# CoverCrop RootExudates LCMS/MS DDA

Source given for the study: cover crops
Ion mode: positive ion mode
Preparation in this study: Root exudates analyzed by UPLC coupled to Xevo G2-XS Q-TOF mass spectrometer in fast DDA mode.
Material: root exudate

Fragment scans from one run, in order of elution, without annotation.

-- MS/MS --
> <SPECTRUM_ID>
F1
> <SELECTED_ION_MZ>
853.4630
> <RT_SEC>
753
115.076/8%
130.106/11%
243.817/6%
287.111/6%
401.777/25%
469.014/6%
487.267/6%
492.277/6%
538.450/6%
570.377/6%
615.361/6%
657.824/6%
708.272/6%
792.857/17%
837.130/7%
837.552/6%
837.592/7%
853.453/100%

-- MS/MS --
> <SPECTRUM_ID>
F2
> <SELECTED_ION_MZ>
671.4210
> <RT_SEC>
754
59.046/4%
139.082/6%
158.095/6%
175.138/4%
177.110/5%
233.172/6%
308.294/5%
371.154/4%
383.201/5%
396.033/5%
459.279/4%
495.164/4%
560.973/4%
571.248/5%
586.889/4%
602.402/4%
620.911/4%
631.414/4%
643.397/5%
646.714/4%
649.902/4%
671.430/100%

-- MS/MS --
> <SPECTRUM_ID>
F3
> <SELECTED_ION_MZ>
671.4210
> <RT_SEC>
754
105.096/62%
117.088/56%
131.070/40%
133.090/42%
173.157/60%
175.131/52%
189.118/40%
192.949/64%
207.020/68%
215.166/48%
219.144/54%
223.874/46%
233.172/56%
257.150/40%
336.302/44%
338.229/46%
415.191/100%
443.813/56%
485.354/40%
518.974/50%
598.070/78%
642.892/46%

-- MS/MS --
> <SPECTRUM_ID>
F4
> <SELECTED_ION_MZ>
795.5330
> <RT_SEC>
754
107.964/56%
133.100/70%
209.792/100%
327.304/47%
333.147/65%
438.973/42%
510.327/53%
550.334/93%
558.665/72%
607.192/49%
641.430/49%
659.258/51%
682.432/60%
695.673/51%
714.958/49%
752.170/81%
791.760/49%

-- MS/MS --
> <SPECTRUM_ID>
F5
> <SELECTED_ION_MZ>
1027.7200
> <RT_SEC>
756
351.829/4%
548.304/13%
587.224/8%
611.056/4%
791.084/5%
917.381/4%
937.577/3%
946.918/4%
982.542/3%
1008.190/3%
1011.699/4%
1027.713/100%

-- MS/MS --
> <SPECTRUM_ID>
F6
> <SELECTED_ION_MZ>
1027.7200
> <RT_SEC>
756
366.201/10%
595.309/9%
657.400/9%
775.241/9%
835.255/11%
886.516/11%
982.231/13%
1024.875/16%
1027.733/100%

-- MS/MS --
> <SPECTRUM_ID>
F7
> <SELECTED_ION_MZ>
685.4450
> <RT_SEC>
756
95.082/5%
111.118/6%
179.130/6%
191.071/5%
218.010/11%
243.220/10%
353.216/8%
360.138/5%
383.101/6%
398.007/5%
523.371/5%
571.186/5%
604.409/8%
642.420/5%
642.930/6%
649.618/12%
685.451/100%

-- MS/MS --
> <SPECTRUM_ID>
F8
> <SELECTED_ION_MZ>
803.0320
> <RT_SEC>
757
189.043/7%
306.885/7%
337.051/15%
433.220/12%
451.905/9%
480.283/9%
628.124/11%
656.502/7%
662.198/10%
664.910/9%
699.808/8%
743.519/7%
785.579/7%
797.787/8%
803.022/100%

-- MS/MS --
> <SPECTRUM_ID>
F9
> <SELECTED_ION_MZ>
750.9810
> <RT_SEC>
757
147.070/10%
275.133/10%
343.138/9%
540.707/12%
591.371/23%
602.078/33%
608.085/10%
633.369/9%
635.152/10%
648.994/15%
690.793/9%
714.991/16%
734.452/14%
750.991/100%

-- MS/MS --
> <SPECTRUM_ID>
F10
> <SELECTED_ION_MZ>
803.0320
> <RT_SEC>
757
59.044/6%
375.314/7%
453.658/8%
474.026/10%
476.891/10%
520.462/17%
617.817/7%
664.457/7%
670.352/8%
683.004/9%
722.982/10%
733.333/13%
787.805/7%
803.022/100%

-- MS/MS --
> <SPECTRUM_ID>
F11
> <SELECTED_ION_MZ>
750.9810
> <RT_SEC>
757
155.116/11%
233.181/29%
313.194/6%
382.083/8%
419.889/13%
421.268/9%
427.327/20%
490.726/6%
501.099/7%
518.452/6%
537.664/9%
594.336/6%
611.697/7%
641.450/9%
714.956/18%
750.991/100%

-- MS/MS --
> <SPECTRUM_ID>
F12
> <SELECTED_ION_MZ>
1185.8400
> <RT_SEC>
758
407.071/100%
1082.140/75%
1133.163/59%

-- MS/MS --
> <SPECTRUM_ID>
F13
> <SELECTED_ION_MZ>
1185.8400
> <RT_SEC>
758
359.213/6%
413.036/10%
620.396/5%
641.449/16%
771.817/11%
802.487/6%
914.672/6%
1015.660/6%
1050.442/6%
1096.885/6%
1179.341/5%
1185.828/100%

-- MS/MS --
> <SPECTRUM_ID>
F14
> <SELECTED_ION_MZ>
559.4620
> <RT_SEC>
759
172.124/3%
222.149/100%
223.154/3%
321.929/4%
505.357/5%
517.327/4%
519.244/6%
519.274/15%
519.341/4%
542.412/3%

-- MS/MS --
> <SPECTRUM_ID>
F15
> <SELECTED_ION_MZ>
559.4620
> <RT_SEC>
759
85.107/8%
222.144/100%
223.088/5%
223.145/6%
238.183/5%
242.859/5%
247.172/5%
261.905/9%
304.706/5%
373.235/15%
399.167/8%
403.205/13%
412.975/5%
455.343/5%
478.970/7%
487.294/5%
515.211/6%
519.241/13%
519.261/27%
520.268/16%
523.377/5%
559.459/10%

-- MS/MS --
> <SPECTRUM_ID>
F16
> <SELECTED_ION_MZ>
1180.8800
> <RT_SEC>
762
57.032/45%
159.145/33%
217.149/100%
275.194/67%
435.188/87%
583.105/38%
597.456/36%
654.839/49%
668.133/45%
808.498/40%
1045.967/36%
1080.779/33%

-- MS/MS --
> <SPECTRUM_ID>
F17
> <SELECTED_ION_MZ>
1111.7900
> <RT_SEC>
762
459.068/51%
681.080/100%
709.956/51%
724.004/43%
757.776/38%
880.579/38%
1006.977/43%
1041.088/62%
1049.159/51%

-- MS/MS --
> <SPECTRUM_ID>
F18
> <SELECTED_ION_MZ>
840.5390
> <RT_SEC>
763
133.091/3%
147.002/2%
207.063/2%
340.027/2%
432.411/2%
506.357/2%
597.366/2%
679.767/2%
715.963/2%
723.381/2%
723.463/2%
725.954/2%
752.304/2%
753.477/2%
798.043/2%
802.764/3%
823.743/2%
840.539/100%

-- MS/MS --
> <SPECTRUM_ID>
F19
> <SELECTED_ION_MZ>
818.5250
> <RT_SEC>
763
434.798/67%
445.873/85%
522.446/50%
554.708/52%
634.059/47%
666.799/55%
730.365/60%
734.198/47%
735.367/45%
774.458/95%
779.495/100%
783.526/82%
799.730/80%

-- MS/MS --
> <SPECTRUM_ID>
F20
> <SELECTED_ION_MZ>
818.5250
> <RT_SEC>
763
81.073/3%
282.055/2%
428.833/2%
582.052/4%
586.164/2%
590.707/3%
642.401/4%
644.555/2%
727.576/2%
733.660/3%
734.436/2%
735.404/2%
736.908/3%
737.980/3%
751.353/2%
791.557/3%
801.584/3%
818.524/100%

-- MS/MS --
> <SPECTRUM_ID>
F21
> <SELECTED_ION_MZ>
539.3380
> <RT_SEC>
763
89.066/29%
99.076/44%
138.092/20%
143.092/35%
157.120/72%
168.066/28%
177.116/29%
213.007/33%
233.146/41%
238.176/20%
243.062/21%
317.236/29%
327.201/31%
424.321/24%
427.264/20%
467.268/34%
472.796/22%
482.369/37%
486.332/23%
498.372/24%
499.250/28%
539.339/100%

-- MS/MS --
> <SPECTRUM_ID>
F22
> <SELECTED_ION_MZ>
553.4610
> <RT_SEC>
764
133.091/83%
175.133/45%
184.071/60%
195.198/57%
292.787/68%
399.284/72%
403.172/53%
408.098/50%
432.405/45%
470.963/60%
473.395/100%
511.247/87%
512.389/77%
526.398/65%
553.466/62%

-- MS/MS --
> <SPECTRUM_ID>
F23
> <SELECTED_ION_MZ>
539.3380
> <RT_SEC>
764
117.091/28%
119.015/26%
126.975/25%
133.080/19%
148.071/21%
159.140/25%
163.147/19%
165.155/32%
233.183/89%
244.157/20%
283.259/28%
307.242/21%
318.131/20%
327.205/50%
384.133/43%
409.245/21%
413.208/21%
497.301/28%
498.288/21%
499.374/22%
516.183/22%
539.332/100%

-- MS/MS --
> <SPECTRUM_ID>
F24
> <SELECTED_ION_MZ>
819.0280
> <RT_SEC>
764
116.078/2%
471.061/2%
556.433/2%
579.972/2%
591.371/2%
611.363/2%
648.755/2%
688.343/2%
760.920/2%
783.965/2%
788.273/2%
796.501/2%
819.023/100%

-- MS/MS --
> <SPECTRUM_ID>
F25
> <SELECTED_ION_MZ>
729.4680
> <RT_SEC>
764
97.039/14%
233.042/17%
255.137/13%
255.266/9%
351.204/11%
387.237/10%
396.277/12%
411.153/9%
464.206/14%
467.812/13%
472.890/14%
557.357/9%
559.759/11%
641.928/12%
685.151/16%
700.978/13%
701.442/10%
701.469/12%
711.164/10%
711.703/12%
721.728/11%
729.471/100%

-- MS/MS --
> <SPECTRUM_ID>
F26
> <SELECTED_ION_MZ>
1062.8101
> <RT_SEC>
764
157.123/78%
215.167/100%
246.838/40%
273.209/29%
273.221/77%
279.130/81%
331.246/71%
332.245/29%
390.294/40%
423.061/30%
523.406/44%
607.054/37%
697.510/29%
739.551/33%
796.523/37%
809.826/29%
972.106/30%
1014.347/40%
1022.868/32%
1023.466/44%

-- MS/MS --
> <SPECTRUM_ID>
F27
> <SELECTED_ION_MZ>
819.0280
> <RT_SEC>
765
117.093/3%
140.967/4%
308.865/3%
548.980/4%
602.834/3%
652.411/3%
665.486/2%
690.589/2%
787.525/3%
819.032/100%

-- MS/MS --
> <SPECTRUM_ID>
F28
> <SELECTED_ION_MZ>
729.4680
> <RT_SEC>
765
416.804/32%
433.288/29%
443.912/46%
453.913/29%
502.109/36%
553.349/41%
584.926/30%
588.612/36%
589.506/38%
608.391/100%
649.360/49%
699.467/29%
700.397/41%

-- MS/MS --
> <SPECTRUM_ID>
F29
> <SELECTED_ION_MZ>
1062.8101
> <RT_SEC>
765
57.034/14%
97.065/7%
99.086/11%
115.077/13%
157.124/100%
158.123/8%
215.164/29%
215.173/13%
231.166/6%
273.208/23%
407.308/10%
425.300/13%
542.393/8%
622.479/7%
641.450/7%
689.434/7%
840.562/13%
868.904/8%
913.409/8%
1021.978/13%
1029.456/10%
1045.786/10%

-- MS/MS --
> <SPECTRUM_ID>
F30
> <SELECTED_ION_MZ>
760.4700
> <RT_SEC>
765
133.091/3%
134.090/2%
162.998/2%
175.102/2%
250.180/3%
351.052/2%
445.327/4%
485.378/2%
523.214/2%
541.484/2%
566.799/5%
589.188/2%
605.558/2%
615.072/2%
625.514/2%
677.240/2%
689.978/2%
693.449/2%
715.440/2%
725.542/3%
730.474/2%
760.479/100%

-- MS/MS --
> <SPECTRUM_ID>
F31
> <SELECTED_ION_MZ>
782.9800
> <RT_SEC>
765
101.063/24%
177.043/16%
207.115/18%
235.132/61%
253.123/18%
333.207/40%
337.216/19%
393.295/100%
393.312/36%
394.296/23%
394.316/37%
413.269/16%
413.284/26%
414.261/17%
503.391/18%
503.799/16%
564.711/18%
599.139/17%
634.413/61%
723.481/18%
754.501/18%
764.512/23%

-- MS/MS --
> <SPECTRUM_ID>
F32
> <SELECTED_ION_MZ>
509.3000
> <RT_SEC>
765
149.023/18%
165.090/26%
263.084/18%
272.093/16%
274.279/19%
283.174/38%
288.151/16%
311.021/19%
314.957/20%
361.112/21%
378.251/19%
468.341/100%
468.360/63%
468.385/16%
469.266/22%
469.334/38%
469.379/22%

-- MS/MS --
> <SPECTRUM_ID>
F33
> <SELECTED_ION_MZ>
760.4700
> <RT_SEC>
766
89.060/3%
157.104/4%
207.060/3%
244.167/6%
305.155/5%
308.164/7%
425.308/5%
437.276/4%
474.220/3%
483.382/7%
575.506/3%
583.758/5%
589.895/3%
639.894/3%
648.292/4%
674.155/4%
692.201/3%
692.971/4%
715.435/4%
730.466/4%
730.486/4%
760.469/100%

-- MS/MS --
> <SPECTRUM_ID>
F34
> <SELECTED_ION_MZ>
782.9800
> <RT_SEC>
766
111.120/10%
205.095/9%
215.141/11%
252.156/10%
285.187/7%
356.836/6%
360.790/7%
393.299/100%
393.315/24%
394.298/12%
413.256/23%
413.286/25%
448.128/6%
539.011/16%
579.376/7%
599.436/7%
668.341/7%
699.221/10%
742.989/13%
743.395/9%
753.477/6%
765.545/7%

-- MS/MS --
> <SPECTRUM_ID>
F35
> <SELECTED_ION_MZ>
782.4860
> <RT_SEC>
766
392.862/10%
393.299/100%
393.311/50%
413.264/25%
413.278/16%
425.137/7%
474.975/6%
494.295/8%
519.845/5%
559.318/12%
615.293/7%
637.297/6%
673.809/5%
683.262/5%
742.956/5%
743.078/5%
746.932/6%
752.970/5%

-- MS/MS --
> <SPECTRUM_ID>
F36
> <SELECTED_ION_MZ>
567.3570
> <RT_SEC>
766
138.094/33%
157.109/34%
250.908/29%
279.026/35%
288.879/23%
300.897/22%
318.167/26%
393.109/28%
457.064/34%
461.968/23%
463.179/26%
487.828/51%
510.155/23%
526.256/100%
527.308/48%
538.382/23%
549.009/24%
560.106/29%

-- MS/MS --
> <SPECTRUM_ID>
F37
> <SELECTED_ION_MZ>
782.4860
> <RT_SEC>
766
112.087/4%
117.091/4%
186.095/12%
293.183/4%
304.824/4%
333.002/4%
393.303/100%
395.076/4%
407.301/4%
413.216/4%
413.267/60%
493.101/4%
513.006/7%
526.182/5%
534.421/4%
611.416/5%
615.348/4%
696.709/4%
752.493/9%
752.984/4%
753.012/5%
780.466/4%

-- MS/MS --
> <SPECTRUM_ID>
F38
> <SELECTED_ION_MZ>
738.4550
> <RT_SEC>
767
279.068/3%
287.291/2%
312.863/2%
349.231/2%
398.254/4%
399.460/2%
425.200/2%
439.192/3%
558.924/4%
568.844/2%
634.139/2%
647.043/2%
708.458/3%
709.441/2%
709.458/5%
738.457/100%

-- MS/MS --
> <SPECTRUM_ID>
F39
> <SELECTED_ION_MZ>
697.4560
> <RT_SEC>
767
87.042/6%
147.097/5%
175.095/6%
190.118/8%
263.064/9%
266.835/6%
283.263/5%
334.239/5%
389.246/8%
465.217/5%
487.336/5%
518.261/11%
542.339/5%
569.281/9%
612.407/8%
640.112/7%
649.429/10%
662.942/6%
675.121/11%
688.449/5%
697.462/100%

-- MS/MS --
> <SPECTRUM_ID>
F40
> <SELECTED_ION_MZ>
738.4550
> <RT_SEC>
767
173.120/3%
177.017/2%
186.098/3%
219.129/7%
251.279/3%
299.195/3%
390.162/2%
413.253/2%
423.271/3%
501.089/3%
566.596/4%
574.019/2%
631.022/3%
693.252/4%
708.455/5%
708.482/11%
709.470/11%
709.950/2%
738.450/100%

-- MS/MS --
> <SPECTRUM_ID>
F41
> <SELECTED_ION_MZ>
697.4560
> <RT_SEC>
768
94.045/7%
107.966/5%
117.097/17%
118.074/7%
188.100/7%
239.076/6%
384.939/9%
411.330/10%
504.202/6%
523.280/10%
529.259/5%
557.414/5%
581.474/6%
600.552/6%
617.187/5%
625.181/6%
657.013/5%
664.461/5%
664.940/9%
664.960/8%
671.407/6%
697.461/100%

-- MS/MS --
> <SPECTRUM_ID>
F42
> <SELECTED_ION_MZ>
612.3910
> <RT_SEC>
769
115.091/38%
123.951/21%
133.087/31%
140.072/17%
191.776/27%
279.185/18%
291.226/23%
354.015/20%
354.735/22%
371.143/30%
405.130/17%
415.852/32%
428.970/21%
430.375/22%
445.894/15%
459.324/18%
489.947/22%
527.131/21%
566.523/21%
595.429/18%
612.385/100%

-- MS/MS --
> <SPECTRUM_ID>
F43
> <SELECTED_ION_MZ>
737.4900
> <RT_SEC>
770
106.966/4%
266.185/8%
272.993/5%
392.925/6%
412.130/6%
429.283/6%
469.355/5%
520.411/4%
537.354/7%
537.919/5%
594.957/5%
621.396/4%
624.900/4%
643.437/11%
675.501/5%
694.470/5%
708.500/11%
718.833/5%
720.633/5%
726.771/5%
737.494/100%

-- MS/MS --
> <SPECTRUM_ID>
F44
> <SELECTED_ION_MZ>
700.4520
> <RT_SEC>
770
100.117/7%
108.088/10%
117.097/10%
167.096/7%
173.143/6%
219.162/6%
228.151/8%
233.183/15%
273.112/6%
455.367/14%
584.893/7%
615.029/13%
621.933/18%
642.923/19%
645.179/8%
658.509/8%
665.475/15%
669.944/8%
670.465/21%
670.968/8%
671.456/7%
700.451/100%

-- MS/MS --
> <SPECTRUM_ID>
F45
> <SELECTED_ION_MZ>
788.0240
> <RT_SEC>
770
117.092/3%
146.115/6%
177.126/4%
201.109/3%
289.891/4%
318.211/2%
325.840/6%
345.962/2%
563.369/3%
639.479/2%
642.435/5%
646.497/5%
649.088/2%
664.449/3%
742.272/3%
785.500/3%
788.030/100%

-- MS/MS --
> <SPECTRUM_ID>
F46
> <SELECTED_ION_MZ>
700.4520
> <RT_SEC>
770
117.094/71%
183.099/45%
184.097/38%
226.210/40%
231.166/52%
233.175/38%
541.390/48%
559.304/40%
591.569/41%
606.173/38%
620.914/93%
642.407/52%
642.430/62%
642.919/41%
642.937/38%
643.440/98%
643.934/41%
649.407/41%
655.320/69%
658.396/38%
670.470/100%
670.957/71%

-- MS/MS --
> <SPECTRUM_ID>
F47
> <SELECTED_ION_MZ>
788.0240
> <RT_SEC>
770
73.067/89%
142.979/100%
223.135/38%
277.073/43%
407.086/43%
471.837/38%
511.364/87%
589.524/53%
597.446/38%
598.397/38%
602.277/83%
616.173/62%
627.402/38%
635.900/43%
642.444/100%
650.898/40%
672.916/40%
730.803/96%
736.991/66%
744.798/49%
746.955/40%
770.587/62%

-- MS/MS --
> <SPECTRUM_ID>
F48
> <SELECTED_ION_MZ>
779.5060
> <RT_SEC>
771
191.128/4%
213.967/4%
355.044/5%
355.059/4%
387.236/5%
553.253/4%
590.453/6%
595.507/4%
670.941/4%
706.428/4%
736.482/4%
738.011/4%
744.015/5%
756.493/4%
758.157/11%
771.495/4%
779.515/100%

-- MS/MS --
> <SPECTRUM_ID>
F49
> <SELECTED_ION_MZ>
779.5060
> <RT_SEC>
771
117.092/13%
175.131/9%
228.118/10%
259.140/17%
273.072/14%
283.049/10%
341.940/26%
356.080/10%
357.054/9%
372.109/11%
423.200/9%
441.223/9%
452.002/10%
598.894/10%
599.389/10%
620.411/9%
711.235/10%
721.483/10%
736.977/10%
761.954/14%
770.842/10%
779.500/100%

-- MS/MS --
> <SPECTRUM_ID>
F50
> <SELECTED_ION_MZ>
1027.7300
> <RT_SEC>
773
570.082/5%
598.398/5%
645.384/5%
751.583/5%
894.544/6%
927.001/5%
1027.716/100%

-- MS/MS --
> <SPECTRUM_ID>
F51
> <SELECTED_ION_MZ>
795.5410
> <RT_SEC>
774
111.079/45%
115.073/61%
177.110/45%
224.140/68%
233.171/43%
233.193/45%
269.138/57%
273.208/45%
412.058/100%
430.893/75%
492.043/50%
561.388/75%
573.388/75%
580.280/75%
594.757/48%
721.138/55%
749.404/41%
755.492/55%
766.034/66%
768.462/68%
778.446/45%

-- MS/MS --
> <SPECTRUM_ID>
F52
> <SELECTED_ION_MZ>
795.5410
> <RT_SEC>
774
197.156/5%
219.059/6%
252.768/6%
281.833/4%
307.211/5%
396.194/4%
400.955/9%
427.308/6%
439.155/6%
507.192/4%
572.995/4%
598.387/8%
640.732/4%
714.951/5%
768.508/4%
773.967/4%
779.336/14%
795.535/100%

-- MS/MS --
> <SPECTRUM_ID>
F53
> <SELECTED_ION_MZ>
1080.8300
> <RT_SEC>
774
133.086/57%
233.172/19%
341.332/21%
341.360/28%
812.247/19%
935.819/21%
950.375/20%
1063.787/100%

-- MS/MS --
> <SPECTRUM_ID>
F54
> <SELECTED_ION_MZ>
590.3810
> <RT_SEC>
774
216.221/10%
217.040/9%
219.069/9%
252.136/10%
260.069/13%
314.347/10%
323.981/26%
400.345/9%
412.944/10%
509.047/11%
509.775/9%
509.794/11%
513.345/14%
532.378/100%
532.857/12%
533.370/9%
545.420/12%
550.445/12%
554.210/20%
555.031/11%
561.387/10%

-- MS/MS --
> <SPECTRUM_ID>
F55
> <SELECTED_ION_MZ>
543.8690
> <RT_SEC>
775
133.102/47%
157.080/47%
164.150/47%
177.112/76%
193.221/100%
223.883/47%
257.115/61%
322.154/68%
431.318/55%
443.778/50%
457.170/55%
462.103/66%
462.232/50%
496.339/47%
510.340/50%
535.435/53%

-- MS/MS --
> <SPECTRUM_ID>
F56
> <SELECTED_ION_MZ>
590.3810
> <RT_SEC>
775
133.068/6%
150.069/7%
157.122/5%
177.104/5%
225.891/12%
261.096/13%
275.007/5%
291.214/5%
335.208/5%
407.404/5%
408.136/7%
473.136/5%
490.988/8%
496.694/6%
532.359/5%
573.375/15%
576.566/6%
579.386/9%
590.389/100%

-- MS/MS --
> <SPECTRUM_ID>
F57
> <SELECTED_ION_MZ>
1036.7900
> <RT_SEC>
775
89.060/10%
127.152/10%
133.077/11%
253.286/8%
341.339/7%
385.364/8%
397.233/8%
441.051/7%
649.522/9%
765.499/7%
766.012/7%
766.538/10%
944.905/24%
973.607/14%
975.295/8%
975.709/7%
995.769/8%
1002.731/13%
1028.155/7%
1036.784/100%

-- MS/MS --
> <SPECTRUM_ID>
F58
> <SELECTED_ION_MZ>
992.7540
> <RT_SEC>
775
117.093/67%
155.188/51%
161.110/42%
177.109/47%
177.121/53%
263.159/56%
295.105/47%
385.370/47%
390.120/40%
443.293/56%
523.821/76%
557.319/93%
611.464/71%
701.425/40%
899.099/100%
947.637/82%
974.564/76%
975.729/49%
976.720/98%
977.693/44%
981.940/40%

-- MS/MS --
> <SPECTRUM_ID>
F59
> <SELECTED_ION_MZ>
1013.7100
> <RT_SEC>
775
108.063/25%
153.054/17%
574.836/10%
598.457/15%
622.073/34%
647.378/9%
823.412/10%
862.184/20%
1013.709/100%

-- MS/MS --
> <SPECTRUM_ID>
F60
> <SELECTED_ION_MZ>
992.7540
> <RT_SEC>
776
87.050/4%
117.088/3%
125.131/4%
133.087/8%
159.102/3%
211.243/4%
283.182/4%
341.339/8%
374.847/5%
398.242/4%
441.273/4%
517.466/12%
530.062/4%
574.359/4%
614.461/3%
649.562/4%
656.888/3%
705.446/4%
923.059/4%
975.742/4%
976.716/7%
992.751/100%

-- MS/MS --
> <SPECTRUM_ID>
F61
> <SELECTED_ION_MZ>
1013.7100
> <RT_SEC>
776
508.753/13%
800.933/14%
866.377/9%
908.593/19%
974.270/17%
1008.964/13%
1013.711/100%

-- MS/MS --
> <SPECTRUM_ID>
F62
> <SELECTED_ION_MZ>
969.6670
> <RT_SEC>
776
238.187/4%
273.196/3%
651.629/3%
699.215/3%
722.780/5%
769.416/3%
840.592/3%
868.941/3%
947.784/8%
951.336/2%
969.669/100%

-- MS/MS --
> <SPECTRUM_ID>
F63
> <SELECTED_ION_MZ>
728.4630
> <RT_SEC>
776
147.012/52%
171.117/43%
234.179/83%
367.705/79%
410.978/57%
494.268/43%
514.058/55%
570.966/50%
585.012/43%
615.130/81%
646.951/50%
671.546/100%
680.935/69%
